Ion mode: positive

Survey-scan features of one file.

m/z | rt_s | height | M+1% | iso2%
325.202 | 433 | 5.9e3 | - | -
267.210 | 433 | 4.1e3 | - | -
422.723 | 433 | 3.7e3 | - | -
780.546 | 433 | 2.5e4 | 36 | -
806.560 | 433 | 1.4e4 | - | -
867.539 | 433 | 1.3e4 | 45 | -
832.578 | 433 | 9.4e3 | - | -
798.536 | 433 | 6.3e3 | - | -
768.578 | 433 | 6.1e3 | 38 | -
804.550 | 433 | 6.0e3 | 44 | -
893.551 | 433 | 5.8e3 | 48 | -
835.657 | 433 | 4.8e3 | 50 | -
833.642 | 433 | 4.6e3 | - | -
741.529 | 433 | 4.3e3 | - | -
666.473 | 433 | 4.0e3 | - | -
794.592 | 433 | 3.6e3 | - | -
502.261 | 433 | 9.6e3 | 20 | -
300.289 | 433 | 8.4e3 | - | -
751.391 | 433 | 4.6e3 | - | -
504.777 | 433 | 4.0e3 | - | -
514.266 | 433 | 3.8e3 | 56 | -
794.583 | 433 | 3.7e3 | - | -
506.293 | 433 | 1.7e4 | - | -
484.248 | 433 | 1.6e4 | - | -
478.323 | 433 | 1.2e4 | 43 | -
447.283 | 433 | 1.0e4 | - | -
261.643 | 433 | 9.9e3 | 30 | -
534.301 | 433 | 9.0e3 | - | -
388.392 | 433 | 6.9e3 | 32 | -
788.619 | 433 | 6.7e3 | - | -
244.654 | 433 | 6.6e3 | - | -
429.778 | 433 | 6.0e3 | 58 | -
552.292 | 433 | 5.2e3 | - | -
955.627 | 433 | 4.5e3 | 44 | -
469.116 | 433 | 4.3e3 | - | -
565.267 | 433 | 4.2e3 | - | -
975.603 | 433 | 4.1e3 | - | -
479.242 | 433 | 3.8e3 | - | -
353.266 | 433 | 3.6e3 | - | -
522.249 | 434 | 2.8e4 | 28 | 59
312.327 | 434 | 2.7e4 | - | -
448.317 | 434 | 2.5e4 | - | -
488.536 | 434 | 2.1e4 | - | -
969.592 | 434 | 2.0e4 | 53 | -
468.000 | 434 | 1.6e4 | - | -
931.645 | 434 | 1.6e4 | 48 | -
392.290 | 434 | 1.6e4 | 24 | -
425.304 | 434 | 1.6e4 | 26 | -
971.608 | 434 | 1.2e4 | 40 | 24
477.313 | 434 | 1.2e4 | 51 | -
265.170 | 434 | 8.2e3 | 49 | -
933.660 | 434 | 8.1e3 | 40 | -
567.270 | 434 | 7.5e3 | - | -
953.616 | 434 | 6.6e3 | 54 | -
423.286 | 434 | 6.5e3 | 23 | -
262.637 | 434 | 5.6e3 | - | -
987.564 | 434 | 5.4e3 | 48 | 105
266.170 | 434 | 5.0e3 | - | -
991.579 | 434 | 4.9e3 | - | -
271.616 | 434 | 4.2e3 | - | -
513.265 | 434 | 3.9e3 | 71 | -
471.832 | 434 | 3.9e3 | - | -
245.224 | 434 | 3.8e3 | - | -
926.545 | 434 | 3.7e3 | 51 | -
716.591 | 434 | 3.7e3 | 64 | -
463.251 | 434 | 1.9e4 | 21 | -
337.274 | 434 | 1.1e4 | 23 | -
265.166 | 434 | 8.4e3 | - | -
282.143 | 434 | 7.5e3 | - | -
263.237 | 434 | 7.2e3 | - | -
746.594 | 434 | 5.9e3 | - | -
313.326 | 434 | 5.1e3 | - | -
706.580 | 434 | 3.6e3 | - | -
563.273 | 434 | 4.1e3 | - | -
530.357 | 435 | 3.1e4 | 23 | -
507.332 | 435 | 8.9e3 | 60 | -
733.400 | 435 | 7.3e3 | 47 | -
441.780 | 435 | 6.1e3 | 47 | -
752.514 | 435 | 4.2e3 | - | -
473.299 | 435 | 1.1e4 | 23 | -
287.236 | 435 | 7.1e3 | - | -
532.611 | 435 | 4.7e3 | - | -
273.663 | 435 | 4.7e3 | - | -
617.350 | 435 | 3.8e3 | - | -
383.278 | 435 | 3.6e3 | - | -
274.673 | 435 | 2.7e4 | 28 | -
401.266 | 435 | 1.9e4 | 25 | -
209.119 | 435 | 1.2e4 | 25 | -
752.524 | 435 | 3.8e3 | - | -
767.409 | 435 | 3.7e3 | - | -
478.386 | 436 | 1.0e4 | - | -
594.341 | 436 | 5.1e3 | 36 | -
445.120 | 436 | 6.0e3 | - | -
421.269 | 436 | 4.2e3 | - | -
341.304 | 436 | 2.2e4 | 24 | -
485.111 | 436 | 1.9e4 | 41 | 27
564.262 | 436 | 1.3e4 | - | -
104.106 | 437 | 2.6e4 | 5 | -
282.635 | 437 | 1.4e4 | - | -
282.277 | 437 | 6.0e3 | - | -
504.400 | 437 | 4.6e3 | - | -
496.340 | 437 | 4.0e3 | - | -
582.232 | 437 | 3.7e3 | - | -
123.041 | 437 | 4.4e3 | - | -
538.384 | 437 | 5.2e3 | - | -
335.152 | 437 | 4.6e3 | 27 | -
317.181 | 438 | 8.8e3 | 19 | -
197.173 | 438 | 1.8e4 | - | -
229.142 | 438 | 5.3e3 | - | -
751.412 | 438 | 1.5e4 | - | -
570.276 | 438 | 3.6e3 | - | -
515.347 | 439 | 3.6e3 | - | -
494.358 | 439 | 8.8e3 | 24 | -
427.304 | 439 | 5.3e3 | - | -
265.650 | 439 | 3.5e3 | - | -
514.323 | 439 | 1.1e4 | - | -
526.428 | 439 | 3.5e3 | 33 | -
514.328 | 439 | 1.1e4 | - | -
340.393 | 439 | 7.8e3 | - | -
460.272 | 439 | 4.2e3 | - | -
374.258 | 440 | 1.6e4 | 48 | -
319.192 | 440 | 1.1e4 | 17 | -
189.130 | 440 | 8.6e3 | 36 | -
456.227 | 440 | 7.5e3 | 17 | -
246.228 | 440 | 6.5e3 | - | -
539.159 | 440 | 3.9e3 | - | -
507.217 | 440 | 3.7e3 | - | -
265.250 | 440 | 3.6e3 | - | -
508.434 | 440 | 8.5e3 | 34 | -
423.257 | 440 | 8.1e3 | - | -
206.105 | 440 | 7.3e3 | - | -
393.228 | 440 | 5.7e3 | - | -
746.581 | 440 | 4.7e3 | - | -
411.201 | 440 | 3.7e3 | - | -
536.405 | 440 | 1.1e4 | - | -
317.176 | 440 | 4.3e3 | - | -
650.435 | 440 | 4.2e3 | 34 | -
534.389 | 440 | 3.9e3 | - | -
427.290 | 441 | 1.0e4 | - | -
445.335 | 441 | 3.8e3 | - | -
280.095 | 441 | 3.6e3 | - | -
344.258 | 442 | 6.1e3 | 22 | -
493.315 | 442 | 1.9e4 | - | -
326.305 | 442 | 1.2e4 | 24 | -
344.262 | 442 | 5.0e3 | 26 | -
280.098 | 442 | 3.6e3 | - | -
752.521 | 443 | 3.9e3 | - | -
383.204 | 443 | 3.9e3 | - | -
229.139 | 443 | 7.4e3 | - | -
134.117 | 443 | 5.2e3 | - | -
437.189 | 443 | 4.7e3 | 28 | -
538.340 | 443 | 4.3e3 | - | -
311.255 | 443 | 3.7e3 | - | -
788.607 | 444 | 5.6e3 | - | -
184.985 | 444 | 9.5e3 | - | -
337.103 | 444 | 4.1e3 | - | -
305.246 | 444 | 3.9e3 | - | -
584.427 | 444 | 3.8e3 | 27 | -
217.104 | 444 | 7.2e3 | - | -
478.327 | 444 | 6.5e3 | 28 | -
361.234 | 444 | 1.5e4 | 24 | -
143.959 | 444 | 7.2e3 | - | -
751.392 | 444 | 5.8e3 | 46 | 20
496.339 | 445 | 1.4e4 | - | -
186.981 | 445 | 3.7e3 | - | -
494.357 | 445 | 1.4e4 | 26 | -
752.532 | 445 | 4.2e3 | - | -
514.327 | 446 | 1.3e4 | - | -
570.458 | 446 | 3.7e3 | - | -
339.291 | 446 | 3.6e3 | - | -
538.385 | 446 | 2.9e4 | 26 | -
560.369 | 446 | 9.5e3 | - | -
730.523 | 446 | 3.9e3 | 42 | -
546.485 | 446 | 5.9e3 | 37 | -
515.348 | 446 | 4.2e3 | - | -
493.325 | 447 | 2.2e4 | - | -
435.181 | 447 | 9.9e3 | 25 | -
768.577 | 447 | 9.5e3 | 34 | -
526.429 | 447 | 4.1e3 | 37 | -
471.329 | 447 | 3.7e3 | - | -
780.548 | 448 | 3.1e4 | 36 | -
329.574 | 448 | 2.1e4 | - | -
806.562 | 448 | 1.6e4 | 42 | -
518.360 | 448 | 1.4e4 | 28 | 18
766.566 | 448 | 1.2e4 | 35 | -
383.166 | 448 | 1.1e4 | 23 | -
536.405 | 448 | 1.1e4 | - | -
717.411 | 448 | 9.0e3 | 46 | -
804.547 | 448 | 8.5e3 | 43 | -
259.170 | 448 | 7.3e3 | - | -
389.174 | 448 | 5.3e3 | - | -
812.609 | 448 | 5.3e3 | - | -
558.386 | 448 | 5.3e3 | - | -
128.062 | 448 | 5.2e3 | - | -
794.589 | 448 | 5.0e3 | 46 | 54
452.170 | 448 | 4.9e3 | - | -
245.154 | 448 | 4.6e3 | - | -
467.120 | 448 | 4.0e3 | 39 | -
273.183 | 448 | 4.0e3 | - | -
382.164 | 448 | 4.0e3 | - | -
736.392 | 448 | 3.9e3 | - | -
792.577 | 448 | 3.9e3 | - | -
233.152 | 448 | 3.8e3 | - | -
666.473 | 448 | 3.5e3 | - | -
293.225 | 448 | 1.8e4 | 21 | -
832.577 | 448 | 1.1e4 | 40 | -
247.167 | 448 | 5.9e3 | - | -
115.053 | 448 | 5.1e3 | - | -
175.148 | 448 | 4.1e3 | - | -
283.206 | 448 | 3.8e3 | - | -
744.584 | 448 | 1.2e4 | 41 | -
269.227 | 448 | 6.0e3 | - | -
813.681 | 448 | 4.3e3 | - | -
482.407 | 448 | 4.0e3 | 32 | -
575.499 | 448 | 3.6e3 | - | -
480.343 | 449 | 1.4e4 | 22 | -
305.246 | 449 | 1.0e4 | - | -
453.155 | 449 | 4.2e3 | 24 | -
562.421 | 449 | 6.5e3 | 34 | -
142.977 | 449 | 5.0e3 | - | -
491.271 | 449 | 4.1e3 | - | -
807.569 | 449 | 4.1e3 | - | -
679.417 | 450 | 6.9e3 | 41 | -
383.277 | 450 | 4.4e3 | - | -
378.297 | 450 | 5.9e3 | 22 | -
149.082 | 450 | 5.2e3 | - | -
445.333 | 450 | 3.7e3 | - | -
133.063 | 450 | 5.5e3 | - | -
781.546 | 450 | 4.8e3 | - | -
400.304 | 450 | 4.3e3 | - | -
241.883 | 450 | 8.3e3 | - | -
310.310 | 450 | 7.4e3 | - | -
151.033 | 450 | 6.9e3 | - | -
280.095 | 450 | 6.8e3 | - | -
100.111 | 450 | 4.3e3 | - | -
77.038 | 450 | 4.3e3 | - | -
384.304 | 451 | 3.6e3 | - | -
256.263 | 451 | 2.0e4 | 16 | -
343.286 | 451 | 1.5e4 | - | -
166.106 | 451 | 4.5e3 | - | -
359.239 | 451 | 4.3e3 | - | -
516.387 | 451 | 4.0e3 | 37 | -
381.300 | 452 | 1.1e4 | 25 | -
403.279 | 452 | 6.5e3 | - | -
149.081 | 452 | 4.8e3 | - | -
478.324 | 452 | 4.7e3 | - | -
813.672 | 452 | 4.3e3 | - | -
237.219 | 452 | 2.0e4 | 20 | -
311.151 | 452 | 7.4e3 | - | -
352.174 | 452 | 7.4e3 | - | -
219.210 | 452 | 6.8e3 | - | -
229.142 | 452 | 6.5e3 | - | -
334.204 | 452 | 3.6e3 | - | -
735.670 | 453 | 2.7e4 | - | -
755.490 | 453 | 7.0e3 | - | -
742.775 | 453 | 3.0e4 | - | -
796.544 | 453 | 1.8e4 | 38 | -
781.394 | 453 | 3.8e3 | - | -
377.185 | 454 | 3.0e4 | 41 | -
159.076 | 454 | 2.7e4 | 8 | -
753.359 | 454 | 1.6e4 | 41 | 45
804.398 | 454 | 1.5e4 | 42 | 12
378.183 | 454 | 1.3e4 | 40 | -
529.254 | 454 | 1.2e4 | 25 | -
360.209 | 454 | 1.2e4 | 58 | -
714.950 | 454 | 8.2e3 | - | -
703.453 | 454 | 6.8e3 | 39 | -
721.554 | 454 | 5.7e3 | - | -
490.216 | 454 | 5.6e3 | - | -
473.583 | 454 | 5.2e3 | - | -
107.048 | 454 | 3.6e3 | - | -
716.914 | 454 | 3.6e3 | - | -
325.138 | 454 | 1.3e4 | 16 | -
585.320 | 454 | 6.3e3 | 31 | -
510.451 | 455 | 1.6e4 | 33 | -
518.365 | 455 | 3.8e3 | - | -
235.169 | 455 | 2.6e4 | 21 | -
717.678 | 455 | 2.1e4 | - | -
245.224 | 455 | 7.8e3 | - | -
757.372 | 455 | 6.1e3 | - | -
796.572 | 455 | 5.7e3 | - | -
739.397 | 455 | 5.3e3 | - | -
713.449 | 455 | 4.9e3 | - | -
425.214 | 455 | 4.8e3 | - | -
346.271 | 455 | 4.4e3 | - | -
105.069 | 455 | 4.0e3 | - | -
836.608 | 455 | 4.0e3 | - | -
193.122 | 455 | 3.8e3 | - | -
163.148 | 455 | 3.7e3 | - | -
189.126 | 455 | 3.6e3 | - | -
161.097 | 455 | 3.6e3 | - | -
259.166 | 455 | 3.0e4 | 17 | -
766.568 | 455 | 2.7e4 | 39 | -
118.065 | 455 | 2.5e4 | - | -
669.416 | 455 | 1.8e4 | 37 | 13
359.166 | 455 | 1.7e4 | - | -
788.607 | 455 | 1.6e4 | - | -
207.137 | 455 | 1.4e4 | 12 | -
687.388 | 455 | 1.4e4 | 39 | 49
627.532 | 455 | 1.3e4 | 40 | -
605.548 | 455 | 1.2e4 | 42 | -
850.550 | 455 | 1.1e4 | - | -
813.680 | 455 | 9.0e3 | - | -
728.569 | 455 | 7.5e3 | - | -
249.185 | 455 | 7.2e3 | - | -
757.553 | 455 | 7.0e3 | - | -
115.053 | 455 | 6.8e3 | - | -
128.062 | 455 | 6.8e3 | - | -
365.159 | 455 | 6.8e3 | - | -
203.180 | 455 | 6.8e3 | - | -
752.535 | 455 | 6.7e3 | - | -
772.589 | 455 | 6.4e3 | - | -
131.085 | 455 | 6.1e3 | - | -
769.583 | 455 | 5.3e3 | - | -
135.116 | 455 | 5.3e3 | - | -
171.116 | 455 | 5.2e3 | - | -
177.163 | 455 | 5.2e3 | - | -
816.578 | 455 | 5.1e3 | 39 | -
209.152 | 455 | 5.0e3 | - | -
191.179 | 455 | 4.8e3 | - | -
466.328 | 455 | 4.8e3 | - | -
732.552 | 455 | 4.7e3 | - | -
121.100 | 455 | 4.6e3 | - | -
712.456 | 455 | 4.5e3 | - | -
91.054 | 455 | 4.4e3 | - | -
471.332 | 455 | 4.3e3 | - | -
175.147 | 455 | 4.2e3 | - | -
358.163 | 455 | 4.2e3 | - | -
151.148 | 455 | 3.9e3 | - | -
793.565 | 455 | 3.7e3 | - | -
429.151 | 455 | 3.6e3 | - | -
327.215 | 456 | 2.5e4 | 32 | -
603.532 | 456 | 1.2e4 | 39 | -
812.609 | 456 | 1.0e4 | - | -
833.585 | 456 | 9.3e3 | - | -
411.181 | 456 | 8.2e3 | 24 | -
633.517 | 456 | 6.3e3 | 42 | -
757.542 | 456 | 6.3e3 | - | -
754.530 | 456 | 5.5e3 | - | -
675.430 | 456 | 5.5e3 | 50 | -
828.546 | 456 | 5.4e3 | - | -
417.199 | 456 | 5.2e3 | - | -
782.850 | 456 | 4.4e3 | - | -
876.571 | 456 | 4.3e3 | 58 | -
774.611 | 456 | 3.7e3 | - | -
528.459 | 456 | 3.6e3 | - | -
167.105 | 456 | 3.6e3 | - | -
770.607 | 456 | 7.7e3 | - | -
383.204 | 456 | 4.2e3 | - | -
502.325 | 457 | 8.6e3 | 21 | -
218.151 | 457 | 3.7e3 | - | -
425.287 | 457 | 1.9e4 | 21 | -
482.359 | 457 | 9.5e3 | 25 | -
740.482 | 457 | 5.2e3 | - | -
415.234 | 457 | 4.4e3 | - | -
399.251 | 457 | 3.7e3 | - | -
504.342 | 458 | 4.6e3 | - | -
464.386 | 458 | 5.5e3 | 25 | -
407.316 | 458 | 5.4e3 | - | -
236.073 | 458 | 3.7e3 | - | -
280.095 | 459 | 4.3e3 | - | -
174.127 | 459 | 5.7e3 | - | -
383.279 | 459 | 4.7e3 | - | -
751.408 | 459 | 4.6e3 | - | -
524.407 | 459 | 4.1e3 | 34 | -
369.209 | 459 | 2.2e4 | 21 | -
385.180 | 459 | 5.9e3 | 23 | -
215.092 | 459 | 5.6e3 | - | -
247.167 | 459 | 5.1e3 | - | -
149.082 | 459 | 4.9e3 | - | -
469.313 | 459 | 4.0e3 | - | -
236.070 | 460 | 3.9e3 | - | -
443.213 | 461 | 6.6e3 | - | -
546.486 | 461 | 1.3e4 | 35 | -
788.621 | 461 | 1.2e4 | - | -
848.541 | 461 | 9.5e3 | 39 | -
437.192 | 461 | 9.1e3 | 25 | -
259.242 | 461 | 7.0e3 | - | -
574.382 | 461 | 5.9e3 | - | -
437.300 | 461 | 5.2e3 | 43 | -
575.500 | 461 | 4.6e3 | - | -
312.198 | 461 | 3.9e3 | - | -
834.593 | 461 | 3.2e4 | - | -
778.536 | 461 | 2.2e4 | 37 | -
790.562 | 461 | 2.0e4 | 39 | -
754.536 | 461 | 1.9e4 | 30 | -
583.323 | 461 | 1.8e4 | 29 | -
835.659 | 461 | 1.8e4 | - | -
828.548 | 461 | 1.8e4 | 31 | -
341.304 | 461 | 1.7e4 | 23 | -
798.538 | 461 | 1.7e4 | 30 | -
725.830 | 461 | 1.6e4 | - | -
740.553 | 461 | 1.6e4 | - | -
393.198 | 461 | 1.5e4 | 20 | -
796.581 | 461 | 1.5e4 | - | -
816.581 | 461 | 1.4e4 | 35 | -
742.535 | 461 | 1.3e4 | - | -
565.312 | 461 | 1.2e4 | 25 | -
723.492 | 461 | 1.2e4 | - | -
175.148 | 461 | 1.1e4 | - | -
